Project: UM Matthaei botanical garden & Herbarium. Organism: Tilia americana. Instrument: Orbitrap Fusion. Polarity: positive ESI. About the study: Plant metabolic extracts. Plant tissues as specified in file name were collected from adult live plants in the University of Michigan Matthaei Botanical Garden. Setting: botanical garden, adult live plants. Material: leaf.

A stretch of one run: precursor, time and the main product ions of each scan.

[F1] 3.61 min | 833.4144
Mass	int
209.1537	4
426.7014	4
427.1933	100
429.2086	36
445.1733	11
446.1778	6

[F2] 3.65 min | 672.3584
Mass	int
51.0077	5
55.9619	5
252.2104	7
317.6626	6
333.8576	13
333.8943	14
483.9825	8
510.3064	25
670.4375	8
672.3577	100

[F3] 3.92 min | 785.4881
Mass	int
95.0859	6
177.1636	74
183.1745	6
195.1741	54
213.1846	26
231.1951	100

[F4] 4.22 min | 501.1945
Mass	int
207.0991	7
317.0837	67
323.0794	5
455.1212	10
457.2402	3
501.1890	100

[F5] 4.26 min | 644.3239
Mass	int
85.0290	13
127.0387	13
130.0861	15
193.1223	39
211.1335	50
267.1581	16
285.1691	100
332.2600	9
350.2682	19
360.2512	15
378.2649	30
396.2732	65
600.3378	54
626.3478	9

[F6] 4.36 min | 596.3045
Mass	int
109.0284	4
127.0386	8
187.0589	7
330.2415	7
348.2529	99
390.2613	5
552.3140	97
596.3029	100

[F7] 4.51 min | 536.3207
Mass	int
167.0556	2
189.1264	2
207.1377	5
299.0605	8
374.2314	46
374.2708	10
536.3157	100

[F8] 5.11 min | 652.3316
Mass	int
303.7022	3
320.1975	3
358.2372	70
520.2899	45
652.3319	100

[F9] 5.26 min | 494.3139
Mass	int
85.0287	2
167.0698	13
168.0735	6
314.2439	6
317.0648	12
318.0683	31
332.2577	24
494.3105	100

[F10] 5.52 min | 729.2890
Mass	int
132.0315	4
261.1453	24
299.7422	4
329.0843	25
364.2176	4
385.9159	5
491.1395	5
534.5517	5
536.7625	4
567.2407	100

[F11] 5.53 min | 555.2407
Mass	int
56.9329	2
136.9539	2
160.9792	2
241.7552	3
261.1459	33
317.0834	12
393.2251	6
555.2338	100

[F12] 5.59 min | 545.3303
Mass	int
273.1835	4
291.1954	11
347.2214	3
365.2304	5
383.2759	73
501.2837	3
545.3300	100

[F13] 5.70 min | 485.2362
Mass	int
172.9740	4
175.0764	5
219.1744	21
264.1558	4
291.0666	4
317.0848	9
413.2611	5
441.2085	12
456.8496	4
485.2415	100

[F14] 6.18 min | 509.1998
Mass	int
261.1456	100
271.0422	5
465.2061	17
509.1953	61

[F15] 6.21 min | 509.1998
Mass	int
261.1456	100
289.0520	4
465.2025	14
509.1926	59

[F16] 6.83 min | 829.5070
Mass	int
195.1807	7
216.8565	7
334.0884	14
334.1259	13
334.1514	9
368.8981	8
421.7379	11
461.8176	8
509.3091	7
519.2940	21
542.1744	8
743.4331	100
746.3755	12
829.5056	12

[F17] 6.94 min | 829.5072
Mass	int
88.0674	6
127.9326	6
259.0171	7
465.2049	8
519.2922	21
743.4330	100
829.5097	13

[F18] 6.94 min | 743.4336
Mass	int
65.9505	6
82.9458	7
201.0159	7
334.0759	11
334.1134	19
465.2101	16
519.2934	24
670.3628	9
743.4333	100

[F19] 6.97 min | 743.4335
Mass	int
63.0541	4
271.2017	6
334.0642	11
334.1026	21
398.9046	6
465.2088	21
512.4959	6
519.2924	31
743.4321	100

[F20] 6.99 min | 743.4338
Mass	int
82.9311	6
115.8382	5
268.9898	6
334.0568	8
334.0923	19
334.1518	7
384.9936	5
465.2095	20
513.0495	7
519.2933	20
567.1486	7
670.3188	6
670.4395	8
743.4340	100

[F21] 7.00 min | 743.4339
Mass	int
82.9275	7
124.1527	6
209.2334	7
334.0953	25
334.1596	7
448.7784	7
465.2072	19
514.0436	8
517.8277	7
519.2940	20
652.4515	7
670.3702	9
743.4319	100

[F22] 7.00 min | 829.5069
Mass	int
82.9262	8
164.0125	8
185.2365	8
334.0796	20
334.1188	14
430.1487	8
465.2088	13
519.2965	31
670.3882	11
703.4042	12
743.4327	100
746.3781	9
811.4877	10
829.5070	12

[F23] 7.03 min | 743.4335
Mass	int
87.0195	4
271.2007	5
279.2288	4
334.0752	10
334.1132	9
421.7008	6
465.2079	15
519.2914	21
743.4340	100

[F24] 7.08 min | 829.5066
Mass	int
108.9722	5
213.0189	5
284.9888	5
346.1540	4
465.2038	6
519.2926	36
551.2805	6
591.3155	6
703.4034	9
743.4337	100
747.6729	6
783.4612	14
811.4948	9
829.5085	17

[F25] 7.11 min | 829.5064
Mass	int
291.2054	5
416.2485	4
465.2092	7
505.9673	4
519.2920	21
551.2819	7
646.2486	4
703.4050	7
739.7342	4
743.4333	100
783.4604	8
800.3370	5
829.5074	17

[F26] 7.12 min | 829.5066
Mass	int
82.9269	5
107.9648	4
334.0795	14
334.1189	10
465.2077	7
519.2916	25
651.6236	5
670.3979	7
703.3986	11
743.4313	100
783.4677	7
811.4863	8
829.5064	12

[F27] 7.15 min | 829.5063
Mass	int
415.3225	5
465.2095	8
519.2905	27
531.5781	4
551.2795	7
703.4041	11
743.4329	100
783.4664	8
829.5076	15

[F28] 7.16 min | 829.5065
Mass	int
101.0926	4
249.7592	4
262.2432	4
409.1090	4
465.2104	7
519.2913	24
551.2808	6
551.5385	4
703.3995	9
743.4340	100
783.4574	12
811.4932	7
829.5034	22

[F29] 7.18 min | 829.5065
Mass	int
78.0738	5
249.9965	4
348.9254	4
465.2062	6
469.2087	5
519.2892	28
703.4047	10
731.4227	7
743.4324	100
747.6801	11
783.4695	13
829.5064	21

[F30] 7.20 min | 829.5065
Mass	int
401.6852	5
413.0479	4
465.2099	7
519.2906	25
551.2859	5
652.8295	4
703.4051	10
731.4304	4
743.4325	100
747.6700	9
783.4673	11
811.4949	5
829.5023	20

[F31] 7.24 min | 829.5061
Mass	int
465.2070	7
519.2914	29
533.2710	4
551.2817	4
703.3984	11
713.4212	4
731.4326	5
743.4327	100
747.7534	5
783.4603	12
811.4977	6
829.5088	16

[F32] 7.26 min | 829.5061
Mass	int
465.2076	8
519.2933	29
551.2813	7
703.3998	12
743.4324	100
783.4633	10
811.4940	9
829.5098	18

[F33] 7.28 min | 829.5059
Mass	int
465.2083	11
519.2922	27
551.2799	5
703.3982	12
743.4326	100
783.4672	13
811.4937	7
829.5049	20

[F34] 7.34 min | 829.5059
Mass	int
465.2075	11
519.2919	26
533.2722	4
551.2832	5
703.4010	13
743.4324	100
783.4647	15
811.4921	10
829.5051	20

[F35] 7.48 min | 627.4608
Mass	int
81.0703	31
95.0859	28
97.0652	36
109.1011	22
119.0855	21
121.1014	24
133.1009	26
145.1008	22
149.0959	30
275.2003	100
335.2576	68
349.2368	49
609.4515	63
627.4548	64

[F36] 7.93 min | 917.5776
Mass	int
503.2433	23
521.2551	14
534.2261	15
551.2583	11
552.2782	21
565.2437	37
579.2609	64
606.2450	14
607.2539	46
620.2629	14
621.2380	13
639.2803	100
885.5508	38
917.5690	64

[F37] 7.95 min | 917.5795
Mass	int
503.2449	18
521.2538	13
534.2246	13
547.2344	11
552.2668	17
565.2435	32
579.2610	61
606.2463	18
607.2546	49
620.2648	11
639.2803	100
799.5441	11
885.5507	36
917.5696	60

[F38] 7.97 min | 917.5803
Mass	int
503.2429	17
521.2545	14
534.2239	14
551.2707	11
552.2776	20
565.2436	34
579.2605	65
606.2457	15
607.2538	46
620.2625	11
621.2296	12
639.2806	100
885.5508	36
917.5708	57

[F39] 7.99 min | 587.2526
Mass	int
98.9845	96
135.0803	19
155.0465	19
193.1193	16
211.1093	6
223.1299	5
227.0829	100

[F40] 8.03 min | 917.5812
Mass	int
503.2441	20
521.2554	13
534.2252	12
547.2328	12
551.2708	13
552.2803	18
565.2435	33
579.2608	63
606.2465	17
607.2541	46
621.2335	14
639.2802	100
885.5500	36
917.5694	64

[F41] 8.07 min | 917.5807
Mass	int
503.2438	21
521.2545	15
547.2330	10
551.2602	10
552.2775	20
565.2438	35
579.2603	68
580.2706	10
606.2469	17
607.2540	42
621.2331	12
639.2807	100
885.5502	37
917.5710	56

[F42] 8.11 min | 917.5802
Mass	int
503.2439	22
521.2564	12
547.2325	12
551.2721	10
552.2803	20
565.2439	36
579.2607	69
580.2669	10
606.2454	16
607.2547	46
621.2320	15
639.2811	100
885.5507	41
917.5698	61

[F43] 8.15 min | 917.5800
Mass	int
503.2440	23
521.2560	13
547.2329	10
551.2709	11
552.2779	23
565.2440	32
579.2606	64
580.2679	9
606.2475	18
607.2534	44
621.2315	10
639.2804	100
885.5510	34
917.5693	53

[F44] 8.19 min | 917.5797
Mass	int
503.2435	21
521.2532	14
547.2331	10
551.2717	9
552.2633	20
565.2432	35
579.2604	67
606.2474	17
607.2548	43
621.2346	10
639.2806	100
799.5531	8
885.5491	34
917.5683	53

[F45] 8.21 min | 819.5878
Mass	int
146.9816	5
321.1432	12
421.2318	100
655.5408	14
819.5883	11

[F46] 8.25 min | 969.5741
Mass	int
627.2617	7
659.3605	9
883.5007	100
923.5303	4
951.5633	10
969.5712	20

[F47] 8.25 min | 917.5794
Mass	int
503.2434	21
521.2540	14
547.2352	9
551.2698	12
552.2786	19
565.2430	32
579.2605	64
580.2691	11
606.2482	16
607.2546	46
621.2313	12
639.2807	100
885.5496	36
917.5696	60

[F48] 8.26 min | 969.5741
Mass	int
627.2615	7
659.3605	9
883.5007	100
923.5320	8
951.5616	11
969.5704	21

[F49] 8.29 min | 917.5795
Mass	int
503.2434	21
521.2534	14
547.2338	11
551.2695	13
552.2781	21
565.2435	31
579.2607	64
580.2708	10
606.2468	14
607.2548	44
621.2314	11
639.2808	100
885.5501	37
917.5690	56

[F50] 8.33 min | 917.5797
Mass	int
503.2441	23
521.2530	13
547.2338	11
551.2707	11
552.2767	22
565.2441	33
579.2601	64
580.2682	10
606.2469	17
607.2541	45
639.2808	100
799.5483	11
885.5515	38
917.5687	54

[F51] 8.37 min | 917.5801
Mass	int
503.2431	20
521.2538	14
547.2360	9
551.2679	12
552.2776	21
565.2444	32
579.2597	64
606.2477	16
607.2547	43
621.2328	10
639.2810	100
799.5472	9
885.5516	41
917.5722	56

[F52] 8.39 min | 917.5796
Mass	int
503.2430	17
521.2540	13
551.2722	11
552.2795	17
565.2441	33
579.2600	62
580.2685	10
606.2456	19
607.2537	42
621.2338	10
639.2809	100
799.5483	8
885.5497	38
917.5687	55
